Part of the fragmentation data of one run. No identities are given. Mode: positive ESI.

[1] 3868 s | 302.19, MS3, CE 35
<mz_values>274.186 285.235 260.011 232.159 256.141 257.201 228.162 273.299 153.051 120.910 204.924 283.995 246.136 135.131</mz_values>
<intensity_values>100 24 14 14 14 14 12 11 8 8 7 5 4 4</intensity_values>

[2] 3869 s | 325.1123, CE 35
<mz_values>289.062 269.262 307.084 270.958 268.188 162.946 259.007 247.057 211.971 279.285 258.309 252.890 261.150 184.840</mz_values>
<intensity_values>100 90 64 59 58 26 13 11 10 9 7 5 5 4</intensity_values>

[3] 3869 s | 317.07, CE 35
<mz_values>302.098 285.118 257.099 303.073 299.210 261.253 271.133 273.208 150.972</mz_values>
<intensity_values>100 11 6 5 4 4 3 2 2</intensity_values>

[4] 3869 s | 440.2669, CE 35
<mz_values>378.395 422.988 422.158 193.065 244.135 302.917 366.307 348.203 308.074</mz_values>
<intensity_values>100 41 25 23 17 15 13 8 6</intensity_values>

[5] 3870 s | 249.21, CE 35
<mz_values>173.019 231.166 114.861 240.130 174.811 213.008 218.951 202.091 100.932 220.788 102.947</mz_values>
<intensity_values>100 25 17 13 7 6 5 4 4 2 2</intensity_values>

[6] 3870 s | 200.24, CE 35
<mz_values>191.035 158.945 155.035 170.058 182.075 140.154 169.113 164.095 153.996 146.005 135.947</mz_values>
<intensity_values>100 45 22 20 18 5 5 5 3 3 2</intensity_values>

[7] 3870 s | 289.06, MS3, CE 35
<mz_values>68.517 234.928 173.225 222.614 141.046 253.119 162.955 247.363 225.102</mz_values>
<intensity_values>100 94 92 80 74 72 39 36 33</intensity_values>

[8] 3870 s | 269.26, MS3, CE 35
<mz_values>213.019 212.091 253.393</mz_values>
<intensity_values>100 22 7</intensity_values>

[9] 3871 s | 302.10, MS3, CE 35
<mz_values>274.025 285.229 161.512 256.247 257.096</mz_values>
<intensity_values>100 91 54 17 11</intensity_values>

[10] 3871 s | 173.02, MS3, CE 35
<mz_values>116.812 115.001</mz_values>
<intensity_values>100 38</intensity_values>

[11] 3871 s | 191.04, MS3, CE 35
<mz_values>160.923 155.071 182.129 163.834</mz_values>
<intensity_values>100 70 64 22</intensity_values>

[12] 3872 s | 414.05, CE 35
<mz_values>323.967 395.872 294.106 326.150 391.346 283.259 383.680 286.017</mz_values>
<intensity_values>100 26 8 4 3 3 2 2</intensity_values>

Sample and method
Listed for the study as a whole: food metagenome, blank sample
Acquired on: LTQ-FT (Thermo Fisher Scientific)
Sample: organism: food metagenome; food: Honey
Project: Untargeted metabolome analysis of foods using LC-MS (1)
